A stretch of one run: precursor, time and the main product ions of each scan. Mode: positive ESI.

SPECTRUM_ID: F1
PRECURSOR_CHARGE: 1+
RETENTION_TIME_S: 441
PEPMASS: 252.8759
       mass  norm. int.
=======================
    184.889         999
    185.888          42

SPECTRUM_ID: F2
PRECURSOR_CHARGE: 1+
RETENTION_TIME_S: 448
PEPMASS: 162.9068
       mass  norm. int.
=======================
     56.965         644
     60.045         538
     69.034         590
     73.028         607
     83.049         546
    105.021         650
    105.034         797
    113.964         999
    117.055         690
    121.065         687
    128.022         583
    133.076         526
    135.091         811
    140.031         593

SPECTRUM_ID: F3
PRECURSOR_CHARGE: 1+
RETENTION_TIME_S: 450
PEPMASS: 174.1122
       mass  norm. int.
=======================
     72.081         162
     86.060         177
     86.096         999
     87.044         274
     92.950         163
    100.075         379
    114.091         519
    128.107         678
    128.143         188
    131.118         342
    132.101         138
    150.014          94
    156.102         234
    174.113         354

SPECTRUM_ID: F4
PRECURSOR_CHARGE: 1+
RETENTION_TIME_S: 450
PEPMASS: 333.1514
       mass  norm. int.
=======================
     89.067          28
     90.977          41
    129.988          52
    135.003         186
    149.060          69
    160.210          37
    227.201         231
    286.861          54
    309.874          37
    333.151         999

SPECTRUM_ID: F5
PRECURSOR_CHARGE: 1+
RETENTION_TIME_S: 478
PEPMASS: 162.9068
       mass  norm. int.
=======================
    105.033         999
    107.085         633
    121.064         675
    162.907         866

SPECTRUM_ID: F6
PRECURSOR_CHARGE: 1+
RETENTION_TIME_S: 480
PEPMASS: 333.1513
       mass  norm. int.
=======================
     93.073          31
    114.021          24
    129.987         120
    135.003          34
    149.060          46
    153.845          25
    227.201         227
    268.847          32
    286.861          40
    291.865          43
    309.876          41
    333.151         999

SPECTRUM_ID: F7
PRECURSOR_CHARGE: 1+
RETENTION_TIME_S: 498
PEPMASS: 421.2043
       mass  norm. int.
=======================
     56.966          42
     80.948          60
     90.977         108
    154.154          49
    227.200         544
    284.814          85
    304.710          51
    421.201         999

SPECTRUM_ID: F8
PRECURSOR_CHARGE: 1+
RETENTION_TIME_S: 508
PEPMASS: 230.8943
       mass  norm. int.
=======================
     90.977          47
    148.087          51
    149.070          43
    184.889         999
    185.889         122
    189.114          51
    212.128          70

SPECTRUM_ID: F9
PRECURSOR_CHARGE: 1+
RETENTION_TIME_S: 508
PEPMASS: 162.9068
       mass  norm. int.
=======================
    121.065         574
    145.075         753
    162.906         999

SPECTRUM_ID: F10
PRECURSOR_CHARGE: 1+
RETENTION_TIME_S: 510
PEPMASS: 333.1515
       mass  norm. int.
=======================
     53.983          21
     90.977          32
    114.898          23
    129.987         176
    209.112          26
    227.201         125
    268.923          31
    291.864          32
    333.151         999

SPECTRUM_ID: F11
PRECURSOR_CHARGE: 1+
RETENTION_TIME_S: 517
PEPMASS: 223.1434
       mass  norm. int.
=======================
    113.963         136
    132.958         102
    136.112          44
    137.964         207
    141.959         130
    155.975         999
    156.982         318
    159.969          83
    174.993         152
    177.956         688
    181.133          83
    195.149         157
    200.972         665
    223.143         233

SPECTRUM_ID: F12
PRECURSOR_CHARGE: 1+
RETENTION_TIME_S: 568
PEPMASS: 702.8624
       mass  norm. int.
=======================
     90.977         464
    158.964         511
    226.952         999
    294.938          49
    362.926         226
    541.484          41
    686.623          44

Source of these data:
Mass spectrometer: Q Exactive
Study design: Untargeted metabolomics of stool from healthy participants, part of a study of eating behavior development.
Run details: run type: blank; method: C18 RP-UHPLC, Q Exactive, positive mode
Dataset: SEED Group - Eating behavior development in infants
